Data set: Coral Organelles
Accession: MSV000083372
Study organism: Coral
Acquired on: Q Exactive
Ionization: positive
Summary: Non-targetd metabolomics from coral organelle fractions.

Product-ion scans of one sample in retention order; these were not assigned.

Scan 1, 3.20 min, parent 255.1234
130.0634; 82
144.0791; 69
154.0647; 45
155.0626; 63
156.0679; 200
157.0750; 65
171.0920; 170
198.0993; 39
199.0868; 35
240.1001; 1000
241.1041; 184
255.1239; 638

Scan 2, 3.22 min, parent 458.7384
116.0691; 165
120.0819; 183
183.1128; 249
185.1679; 194
200.1398; 529
201.1218; 440
215.1036; 146
215.1397; 271
229.1185; 347
229.1538; 1000
241.0664; 355
242.1466; 164
253.1711; 168
263.1438; 247

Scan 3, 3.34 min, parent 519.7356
110.0730; 693
157.0759; 243
185.0699; 602
207.0883; 242
247.1330; 263
252.1086; 1000
253.1096; 198
283.0693; 223
300.0955; 182
347.1774; 322
348.1650; 289
365.1936; 384
382.2160; 209
493.2488; 217

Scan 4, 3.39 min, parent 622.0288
289.9437; 15
331.9530; 22
351.9587; 15
393.9689; 36
413.9769; 25
415.9713; 26
455.9859; 35
457.9832; 12
475.9915; 43
477.9887; 65
540.0051; 170
541.0070; 20
558.0143; 52
622.0285; 1000

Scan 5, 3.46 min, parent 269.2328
105.0728; 79
126.1027; 1000
127.1050; 116
130.0661; 56
143.1303; 297
144.9538; 55
196.8461; 51
208.1685; 54
210.1868; 60
223.8542; 77
253.8330; 79
254.1179; 93
257.0752; 49
269.2308; 891

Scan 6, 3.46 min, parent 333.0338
136.0761; 38
143.1188; 43
156.0693; 48
157.0733; 37
169.0735; 36
184.0852; 47
195.0813; 34
211.1129; 32
232.9698; 45
234.9704; 67
236.9830; 38
254.1144; 1000
255.1176; 122
333.0315; 106

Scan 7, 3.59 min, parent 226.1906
95.0883; 49
98.0719; 60
132.0453; 64
134.0873; 43
137.1337; 43
140.1196; 42
165.0417; 48
166.1579; 335
167.1481; 97
184.1704; 80
208.1919; 55
209.1642; 53
210.0955; 51
226.1901; 1000

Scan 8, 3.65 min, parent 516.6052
120.0804; 280
136.0627; 658
143.1175; 92
144.0759; 90
148.0640; 90
174.1289; 172
215.1379; 137
264.8684; 146
266.8637; 254
397.9221; 404
398.9290; 96
399.9214; 1000
400.9239; 125
401.9186; 575

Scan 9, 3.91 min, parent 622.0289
331.9514; 19
351.9599; 14
373.9610; 9
393.9693; 38
413.9767; 22
415.9710; 24
455.9853; 35
457.9825; 10
475.9934; 38
477.9885; 62
540.0060; 151
541.0090; 18
558.0159; 56
622.0290; 1000

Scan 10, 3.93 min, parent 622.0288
289.9428; 10
331.9527; 19
351.9589; 14
393.9698; 38
413.9760; 25
415.9716; 22
455.9870; 33
457.9832; 10
475.9930; 39
477.9883; 62
540.0055; 162
541.0080; 18
558.0154; 53
622.0286; 1000

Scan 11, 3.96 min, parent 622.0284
289.9436; 12
331.9519; 21
351.9576; 15
393.9699; 42
413.9748; 23
415.9722; 25
455.9852; 37
457.9793; 11
475.9932; 39
477.9875; 65
540.0045; 165
541.0082; 24
558.0153; 59
622.0284; 1000

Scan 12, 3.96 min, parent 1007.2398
173.1352; 38
183.1457; 37
203.1179; 49
229.1169; 41
244.1250; 47
254.0868; 51
388.1822; 43
412.1733; 42
832.5741; 53
994.6136; 40
1002.9518; 61
1004.8313; 39
1005.4366; 39
1007.2385; 1000

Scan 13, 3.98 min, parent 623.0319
289.9418; 73
331.9522; 124
351.9587; 67
353.9553; 55
393.9695; 184
413.9751; 126
415.9710; 148
455.9863; 161
475.9932; 208
477.9877; 357
540.0054; 940
541.0060; 120
558.0161; 311
623.0319; 1000

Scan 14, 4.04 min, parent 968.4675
130.0688; 99
166.0901; 124
183.1476; 130
187.1441; 171
203.1008; 1000
204.1051; 86
243.1297; 161
904.2174; 94
910.6865; 128
911.1879; 115
917.7203; 137
927.4533; 92
944.6677; 108
968.4725; 294

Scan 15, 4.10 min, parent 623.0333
289.9416; 77
331.9518; 131
351.9576; 94
393.9684; 243
413.9749; 150
415.9702; 114
455.9868; 207
457.9816; 77
475.9923; 218
477.9881; 414
540.0044; 1000
541.0080; 129
558.0140; 349
623.0299; 880

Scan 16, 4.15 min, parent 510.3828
106.0695; 18
230.1894; 392
231.1937; 62
281.1999; 158
282.2087; 17
295.2122; 13
510.3774; 1000

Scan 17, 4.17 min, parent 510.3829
230.1883; 391
231.1917; 66
281.1997; 216
282.2012; 37
510.3778; 1000

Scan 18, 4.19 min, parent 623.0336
331.9511; 107
351.9588; 90
353.9537; 54
393.9695; 217
413.9758; 136
415.9702; 150
455.9864; 215
457.9801; 62
475.9934; 204
477.9869; 407
540.0042; 1000
541.0065; 136
558.0152; 324
623.0314; 993

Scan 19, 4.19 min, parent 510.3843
218.1896; 16
230.1894; 512
231.1926; 87
281.2010; 184
282.2024; 43
283.2170; 20
510.3817; 1000

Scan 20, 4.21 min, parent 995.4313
120.0830; 1000
191.1019; 390
308.1932; 311
935.9026; 271
942.4036; 420
942.6493; 363
942.9042; 578
943.1620; 565
943.3996; 270
943.6519; 258
967.1625; 302
988.6868; 292
991.4418; 357
991.6957; 412

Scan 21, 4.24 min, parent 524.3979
230.1517; 11
230.1895; 341
231.1930; 75
244.2041; 21
281.1974; 14
293.1995; 25
295.2161; 149
296.2219; 22
335.2449; 29
522.3832; 115
524.3987; 1000

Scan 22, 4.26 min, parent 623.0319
289.9431; 64
331.9527; 112
351.9579; 82
393.9683; 228
413.9754; 166
415.9703; 129
455.9854; 206
457.9844; 64
475.9921; 204
477.9888; 389
540.0051; 968
541.0057; 135
558.0151; 343
623.0319; 1000

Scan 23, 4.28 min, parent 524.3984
230.1879; 349
231.1910; 51
244.2025; 15
293.1968; 22
295.2137; 102
296.2132; 21
300.1450; 17
318.1540; 26
335.2438; 35
522.3803; 87
524.3965; 1000

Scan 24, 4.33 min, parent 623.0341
289.9432; 85
331.9526; 120
351.9576; 80
393.9683; 249
413.9749; 159
415.9713; 139
455.9865; 193
457.9819; 77
475.9928; 206
477.9880; 392
540.0046; 1000
541.0098; 118
558.0146; 327
623.0302; 965

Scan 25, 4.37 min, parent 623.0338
289.9418; 70
331.9523; 101
351.9591; 77
353.9529; 56
393.9682; 193
413.9753; 161
415.9718; 113
455.9868; 171
475.9915; 222
477.9875; 377
540.0040; 1000
541.0068; 120
558.0149; 298
623.0308; 846

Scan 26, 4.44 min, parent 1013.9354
120.0806; 149
375.2114; 109
1002.6693; 109
1002.9202; 221
1003.1870; 113
1009.5734; 130
1009.7098; 405
1009.9492; 684
1010.1919; 376
1010.4364; 510
1010.6943; 398
1010.9574; 260
1011.1960; 127
1013.9343; 1000

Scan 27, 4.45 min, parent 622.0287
289.9430; 14
331.9517; 23
351.9607; 18
393.9712; 39
413.9761; 25
415.9717; 27
455.9855; 34
457.9850; 10
475.9937; 37
477.9886; 74
540.0051; 162
541.0072; 18
558.0162; 57
622.0290; 1000

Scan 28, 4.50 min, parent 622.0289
289.9413; 10
290.9274; 10
331.9525; 16
351.9579; 13
393.9706; 37
413.9778; 20
415.9720; 25
455.9863; 29
475.9927; 35
477.9887; 61
540.0056; 161
541.0123; 15
558.0158; 47
622.0288; 1000

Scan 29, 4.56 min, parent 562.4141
132.0845; 20
134.1037; 18
242.1914; 20
244.2050; 31
268.2053; 454
269.2079; 99
270.2153; 14
295.2128; 126
296.2226; 24
345.2268; 15
373.2559; 16
560.3882; 53
562.4139; 1000

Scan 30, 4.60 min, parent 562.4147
132.0825; 14
229.9621; 17
242.1929; 12
244.2072; 31
268.2052; 407
269.2099; 83
270.2089; 27
295.2156; 110
296.2155; 14
373.2631; 30
560.3948; 55
562.4141; 1000

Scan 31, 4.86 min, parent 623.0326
289.9463; 67
331.9554; 132
351.9604; 86
393.9709; 215
413.9791; 160
415.9741; 129
455.9874; 219
457.9852; 58
475.9943; 212
477.9901; 384
540.0069; 1000
541.0104; 107
558.0193; 346
623.0332; 894

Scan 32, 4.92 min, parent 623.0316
289.9421; 70
331.9523; 113
351.9608; 82
393.9686; 249
413.9753; 145
415.9705; 134
455.9858; 201
457.9809; 74
475.9925; 208
477.9883; 398
540.0054; 1000
541.0090; 106
558.0155; 323
623.0323; 995

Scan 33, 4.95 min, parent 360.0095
109.1021; 109
129.0693; 119
132.0901; 98
133.0995; 118
149.0983; 104
159.0785; 134
175.1460; 99
185.0970; 127
260.1663; 412
261.1653; 112
279.2141; 117
302.2120; 1000
303.2148; 183
344.2353; 302

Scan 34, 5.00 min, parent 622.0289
289.9423; 15
331.9538; 19
351.9597; 12
393.9698; 34
413.9746; 21
415.9709; 18
455.9877; 31
457.9819; 10
475.9931; 33
477.9872; 62
540.0057; 152
541.0092; 15
558.0175; 51
622.0288; 1000

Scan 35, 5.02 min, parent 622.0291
289.9440; 10
331.9543; 16
351.9599; 15
393.9712; 35
413.9751; 25
415.9718; 24
455.9882; 34
457.9832; 11
475.9920; 41
477.9900; 62
540.0058; 161
541.0089; 19
558.0154; 58
622.0297; 1000

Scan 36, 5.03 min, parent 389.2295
105.0723; 135
110.0725; 94
127.0346; 124
131.0863; 99
131.1319; 82
145.0539; 84
155.0890; 81
189.1585; 105
200.1300; 88
219.1458; 83
236.0976; 105
262.7056; 104
303.1297; 130
389.2297; 1000

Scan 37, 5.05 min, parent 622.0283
289.9420; 15
331.9539; 21
351.9593; 15
393.9706; 42
413.9765; 29
415.9718; 21
455.9853; 33
457.9819; 10
475.9940; 42
477.9880; 62
540.0054; 163
541.0078; 18
558.0176; 56
622.0289; 1000

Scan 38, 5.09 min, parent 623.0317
289.9411; 58
331.9523; 113
351.9593; 93
393.9687; 225
413.9759; 161
415.9699; 129
455.9861; 208
457.9823; 61
475.9941; 240
477.9890; 367
540.0050; 1000
541.0076; 130
558.0166; 328
623.0322; 888

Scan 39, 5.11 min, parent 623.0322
289.9430; 84
331.9536; 111
351.9586; 101
393.9704; 233
413.9761; 171
415.9717; 155
455.9870; 207
457.9847; 71
475.9937; 253
477.9884; 410
540.0057; 1000
541.0051; 160
558.0154; 360
623.0324; 926

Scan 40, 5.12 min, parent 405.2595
99.0115; 109
131.0862; 76
179.0746; 73
182.1838; 72
205.0339; 81
207.1151; 72
221.1464; 86
241.0750; 74
244.2108; 69
326.2605; 82
343.2155; 80
387.2427; 72
403.2339; 128
405.2600; 1000

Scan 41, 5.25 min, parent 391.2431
117.0707; 90
118.0810; 40
120.0828; 131
157.0992; 42
169.1053; 42
179.0679; 73
185.0611; 34
185.1344; 34
201.0922; 60
213.0453; 43
231.0581; 44
285.1927; 42
359.2157; 49
391.2446; 1000

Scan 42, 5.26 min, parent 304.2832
117.0670; 72
118.0832; 91
129.0800; 57
146.1008; 58
155.0771; 62
213.0420; 87
237.0917; 66
256.2637; 1000
257.2659; 184
275.1622; 66
281.2065; 69
286.2727; 57
293.1979; 57
304.2799; 187

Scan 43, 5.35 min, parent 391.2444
114.0882; 84
121.0658; 77
129.0718; 90
147.1180; 67
157.1027; 122
165.0065; 86
179.0649; 174
213.0461; 101
229.9266; 110
239.0752; 73
295.0547; 80
358.1758; 72
369.2079; 68
391.2448; 1000

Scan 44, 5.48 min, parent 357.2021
95.0880; 77
129.0712; 179
131.0881; 193
133.1031; 95
143.0855; 122
145.1068; 89
147.1237; 83
149.0162; 75
161.0963; 95
181.1049; 78
232.1080; 95
299.1528; 84
322.1479; 82
357.2007; 1000

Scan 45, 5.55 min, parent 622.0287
289.9432; 14
331.9535; 19
351.9589; 15
393.9677; 36
413.9779; 25
415.9727; 22
455.9866; 31
457.9824; 11
475.9944; 37
477.9886; 67
540.0057; 149
541.0083; 15
558.0153; 53
622.0294; 1000

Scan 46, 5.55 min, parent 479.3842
105.0717; 78
107.0806; 91
116.0408; 90
116.0690; 502
119.0873; 101
158.0836; 253
184.0763; 124
250.1857; 132
306.2779; 120
376.3157; 83
402.2881; 168
420.3046; 413
447.3533; 106
479.3807; 1000

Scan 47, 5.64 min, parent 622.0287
289.9432; 13
331.9525; 20
351.9599; 12
393.9696; 41
413.9767; 27
415.9725; 21
455.9884; 36
457.9810; 12
475.9924; 41
477.9882; 67
540.0056; 167
541.0081; 17
558.0166; 55
622.0289; 1000

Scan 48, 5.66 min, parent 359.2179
105.0722; 142
119.0875; 144
129.0636; 91
131.0885; 208
133.0646; 118
135.0785; 160
147.0851; 99
219.0988; 89
247.1218; 133
265.1431; 83
275.1118; 89
275.1541; 90
357.2107; 199
359.2198; 1000

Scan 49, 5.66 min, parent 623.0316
289.9410; 57
291.9366; 60
331.9502; 111
351.9578; 93
393.9696; 207
413.9753; 121
415.9700; 128
455.9871; 190
475.9920; 231
477.9877; 353
540.0051; 1000
541.0062; 127
558.0159; 329
623.0316; 922

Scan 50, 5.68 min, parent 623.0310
289.9425; 86
331.9521; 160
351.9591; 111
393.9700; 245
413.9770; 182
415.9707; 146
455.9862; 224
457.9814; 65
475.9908; 232
477.9897; 425
540.0054; 1000
541.0061; 134
558.0158; 340
623.0312; 877

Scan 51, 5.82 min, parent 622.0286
289.9409; 11
331.9529; 21
351.9583; 18
393.9690; 43
413.9749; 24
415.9725; 25
455.9868; 34
457.9824; 12
475.9934; 41
477.9886; 68
540.0048; 164
541.0102; 18
558.0162; 52
622.0284; 1000

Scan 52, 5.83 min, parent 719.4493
205.0813; 36
359.2185; 281
360.2232; 98
361.2277; 34
381.2012; 102
383.2169; 1000
384.2213; 214
385.2310; 122

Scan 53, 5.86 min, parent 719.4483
359.2177; 416
360.2190; 94
381.2001; 68
383.2182; 1000
384.2211; 208
385.2330; 90

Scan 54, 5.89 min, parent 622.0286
289.9421; 13
331.9539; 19
351.9588; 15
393.9685; 38
413.9756; 21
415.9707; 24
455.9875; 32
457.9821; 11
475.9928; 38
477.9882; 59
540.0048; 162
541.0051; 20
558.0145; 55
622.0287; 1000

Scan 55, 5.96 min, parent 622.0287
289.9422; 11
329.9554; 9
331.9546; 14
351.9581; 11
393.9699; 33
413.9759; 23
415.9745; 16
455.9881; 28
475.9933; 30
477.9898; 53
540.0052; 146
541.0075; 17
558.0180; 47
622.0293; 1000

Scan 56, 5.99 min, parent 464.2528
95.0867; 32
105.0724; 41
164.1067; 41
236.1440; 34
328.1899; 52
428.2758; 1000
429.2792; 190
430.2837; 50
464.2483; 182

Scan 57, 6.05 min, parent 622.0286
331.9519; 29
351.9617; 15
393.9687; 50
395.9662; 11
413.9749; 33
415.9722; 24
455.9858; 36
457.9828; 13
475.9940; 45
477.9889; 71
540.0060; 178
541.0057; 18
558.0149; 52
622.0287; 1000

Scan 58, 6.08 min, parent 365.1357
107.0918; 62
109.0598; 74
109.1028; 81
126.0221; 66
129.0697; 99
133.0611; 100
134.9980; 52
135.0842; 56
137.0568; 85
143.0867; 134
152.9691; 54
191.1371; 103
199.1417; 58
365.1349; 1000

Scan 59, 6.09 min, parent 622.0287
289.9404; 12
290.9264; 11
331.9529; 21
351.9594; 15
393.9712; 40
413.9745; 32
415.9717; 25
455.9858; 34
475.9918; 44
477.9890; 70
540.0060; 163
541.0068; 19
558.0162; 58
622.0288; 1000

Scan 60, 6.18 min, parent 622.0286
289.9412; 11
331.9536; 19
351.9604; 13
353.9533; 10
393.9699; 31
413.9758; 20
415.9727; 27
455.9882; 32
475.9940; 38
477.9898; 62
540.0054; 145
541.0081; 18
558.0172; 53
622.0288; 1000

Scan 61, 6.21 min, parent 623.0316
290.9279; 63
331.9547; 107
351.9601; 105
393.9689; 213
413.9779; 154
415.9710; 154
455.9871; 236
457.9828; 65
475.9927; 225
477.9873; 377
540.0050; 1000
541.0112; 124
558.0166; 332
623.0311; 940

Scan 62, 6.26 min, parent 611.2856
421.2361; 42
465.2299; 91
466.2325; 52
479.2515; 47
494.2639; 83
537.2442; 52
538.2531; 368
539.2596; 127
551.2657; 57
565.2708; 96
566.2841; 43
567.2917; 390
568.2943; 146
611.2805; 1000

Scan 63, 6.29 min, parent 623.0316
287.9445; 63
331.9539; 100
351.9583; 67
393.9685; 210
413.9723; 130
415.9703; 134
455.9841; 183
475.9914; 227
477.9850; 369
478.9774; 65
540.0013; 1000
541.0039; 120
558.0126; 346
623.0278; 931

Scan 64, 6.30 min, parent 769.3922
365.1341; 1000
366.1377; 232
367.1424; 35
367.2226; 671
368.2264; 147
427.2437; 151
428.2484; 32

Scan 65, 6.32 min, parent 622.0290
289.9423; 11
331.9519; 18
351.9597; 16
393.9684; 38
413.9769; 26
415.9726; 22
455.9861; 26
457.9878; 9
475.9890; 33
477.9878; 54
540.0063; 148
541.0098; 17
558.0178; 50
622.0281; 1000

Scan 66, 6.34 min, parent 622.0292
289.9417; 12
331.9550; 18
351.9619; 15
393.9707; 35
413.9741; 28
415.9722; 17
455.9866; 35
457.9818; 10
475.9931; 34
477.9890; 62
540.0070; 161
541.0098; 23
558.0189; 56
622.0300; 1000

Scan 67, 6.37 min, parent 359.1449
105.0694; 6
129.0683; 10
131.0832; 10
149.0234; 140
150.0264; 17
245.0810; 25
271.0851; 6
297.0596; 20
303.0447; 9
303.0842; 187
304.0878; 22
359.1451; 1000

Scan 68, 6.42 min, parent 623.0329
289.9443; 84
301.1431; 78
331.9538; 113
351.9589; 101
393.9693; 243
413.9762; 139
415.9735; 164
455.9867; 188
475.9922; 219
477.9894; 352
540.0066; 989
541.0061; 97
558.0181; 333
623.0343; 1000

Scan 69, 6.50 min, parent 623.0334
289.9423; 58
331.9534; 157
351.9575; 76
353.9531; 60
393.9690; 258
413.9747; 147
415.9716; 168
455.9855; 231
475.9938; 213
477.9883; 363
540.0051; 972
541.0081; 75
558.0159; 318
623.0312; 1000

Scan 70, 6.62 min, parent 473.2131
211.1509; 58
229.1603; 136
257.1534; 205
275.1636; 167
299.1607; 115
303.1602; 533
304.1606; 132
321.1695; 393
322.1737; 134
343.1459; 81
399.1768; 1000
400.1779; 124
417.1843; 83
473.2146; 870

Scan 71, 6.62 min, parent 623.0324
269.9364; 52
289.9438; 57
331.9538; 144
351.9579; 123
393.9684; 184
413.9782; 133
415.9721; 134
455.9864; 167
475.9942; 225
477.9889; 342
540.0053; 1000
541.0111; 100
558.0163; 313
623.0311; 890

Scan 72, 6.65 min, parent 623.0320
289.9417; 80
331.9535; 145
351.9584; 110
393.9687; 224
413.9734; 147
415.9691; 153
455.9856; 213
457.9802; 88
475.9939; 190
477.9872; 446
540.0051; 1000
541.0082; 93
558.0150; 358
623.0311; 882

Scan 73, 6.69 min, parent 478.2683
133.1028; 42
175.1194; 53
251.0411; 39
307.1029; 30
442.1983; 41
442.2333; 51
442.2886; 1000
443.2907; 189
444.2995; 56
478.2654; 144

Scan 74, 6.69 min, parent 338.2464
105.0718; 361
149.0188; 79
160.1226; 62
172.1198; 67
200.1071; 910
201.1081; 179
214.1242; 76
215.1442; 121
233.1532; 53
242.1540; 53
246.1853; 171
256.1665; 128
268.1651; 120
338.2472; 1000

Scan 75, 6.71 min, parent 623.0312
289.9406; 65
331.9535; 114
351.9576; 83
393.9680; 268
413.9729; 166
415.9735; 164
455.9850; 220
457.9839; 90
475.9902; 248
477.9868; 420
540.0034; 1000
541.0071; 118
558.0150; 381
623.0301; 887

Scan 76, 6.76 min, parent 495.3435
105.0711; 26
150.0695; 103
153.0503; 22
168.0461; 29
168.0787; 506
169.0796; 38
194.9889; 20
362.2861; 19
368.2262; 19
399.7842; 19
476.3676; 32
476.4032; 24
477.4220; 27
495.3435; 1000

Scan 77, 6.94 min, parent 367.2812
105.0711; 254
106.0756; 57
109.1030; 105
123.0733; 57
131.0882; 62
157.0506; 76
165.0511; 69
176.1180; 59
193.1250; 101
202.1246; 64
230.1226; 196
336.2294; 89
365.2761; 62
367.2821; 1000

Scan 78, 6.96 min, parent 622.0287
290.9252; 13
331.9514; 28
351.9590; 18
393.9699; 40
413.9771; 27
415.9739; 23
455.9871; 36
457.9813; 13
475.9948; 46
477.9865; 68
540.0062; 182
541.0089; 19
558.0192; 61
622.0292; 1000

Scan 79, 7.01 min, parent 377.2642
98.9848; 1000
121.0964; 69
135.0822; 75
155.0107; 478
161.0958; 60
165.0921; 78
177.1291; 97
181.1549; 87
185.1235; 51
287.2386; 68
347.2572; 111
357.2430; 55
375.2404; 58
377.2672; 87

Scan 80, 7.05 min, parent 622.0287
289.9420; 16
331.9538; 21
351.9569; 18
393.9688; 48
413.9778; 23
415.9726; 26
455.9891; 35
457.9820; 16
475.9928; 41
477.9874; 65
540.0060; 157
541.0064; 20
558.0176; 53
622.0289; 1000

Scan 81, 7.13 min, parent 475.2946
251.0457; 1000
252.0473; 118
307.1077; 601
308.1111; 117
363.1694; 362
364.1705; 99

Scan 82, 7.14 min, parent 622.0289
289.9431; 13
290.9268; 11
331.9525; 23
351.9590; 23
393.9697; 42
413.9751; 30
415.9731; 19
455.9862; 36
475.9913; 40
477.9893; 66
540.0058; 163
541.0090; 17
558.0157; 63
622.0287; 1000

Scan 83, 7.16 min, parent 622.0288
289.9418; 19
331.9529; 19
351.9578; 25
393.9704; 45
395.9646; 13
413.9747; 31
415.9724; 23
455.9855; 37
475.9920; 50
477.9880; 75
540.0057; 166
541.0096; 18
558.0161; 52
622.0287; 1000

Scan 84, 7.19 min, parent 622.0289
289.9412; 15
331.9528; 25
351.9575; 16
393.9699; 44
413.9758; 27
415.9724; 23
455.9847; 37
457.9821; 12
475.9901; 41
477.9877; 69
540.0052; 174
541.0070; 17
558.0170; 52
622.0289; 1000

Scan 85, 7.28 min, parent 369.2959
109.1051; 86
117.0394; 75
119.0877; 69
121.1014; 156
129.0651; 69
132.0825; 64
137.0927; 63
143.0900; 75
144.0803; 93
157.1295; 65
285.2461; 69
286.9411; 70
335.2180; 64
369.2971; 1000

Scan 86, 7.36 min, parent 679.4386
125.0186; 68
137.0199; 841
151.0362; 160
178.0247; 200
193.0452; 177
319.1849; 66
351.2133; 1000
352.2189; 240
363.1682; 62
527.3106; 264
603.3802; 182
604.3885; 65
621.4008; 196
622.3953; 78

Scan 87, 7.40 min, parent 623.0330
291.9368; 55
331.9514; 110
351.9609; 83
393.9690; 210
413.9757; 103
415.9694; 136
455.9855; 209
457.9804; 60
475.9918; 211
477.9881; 326
540.0054; 1000
541.0093; 113
558.0185; 329
623.0313; 854

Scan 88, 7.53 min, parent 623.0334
289.9420; 57
331.9527; 90
351.9593; 83
393.9699; 181
413.9792; 138
415.9717; 141
455.9868; 151
457.9829; 57
475.9940; 175
477.9891; 335
540.0073; 848
541.0134; 86
558.0180; 310
623.0339; 1000

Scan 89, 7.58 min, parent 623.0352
289.9461; 114
331.9552; 114
351.9618; 84
353.9555; 89
393.9720; 237
413.9800; 121
415.9726; 167
455.9854; 241
475.9976; 245
477.9891; 366
540.0091; 1000
541.0114; 136
558.0225; 330
623.0333; 751

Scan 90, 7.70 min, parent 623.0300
289.9406; 71
331.9507; 103
351.9602; 109
393.9691; 235
413.9751; 131
415.9703; 127
455.9864; 205
475.9919; 218
477.9875; 379
540.0048; 1000
541.0103; 159
558.0141; 324
621.3903; 302
623.0305; 914

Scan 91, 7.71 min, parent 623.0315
289.9388; 71
291.9356; 61
331.9509; 110
393.9704; 207
413.9752; 147
415.9698; 162
455.9872; 183
475.9895; 207
477.9884; 403
540.0051; 1000
541.0059; 101
558.0150; 336
621.3893; 86
623.0298; 849
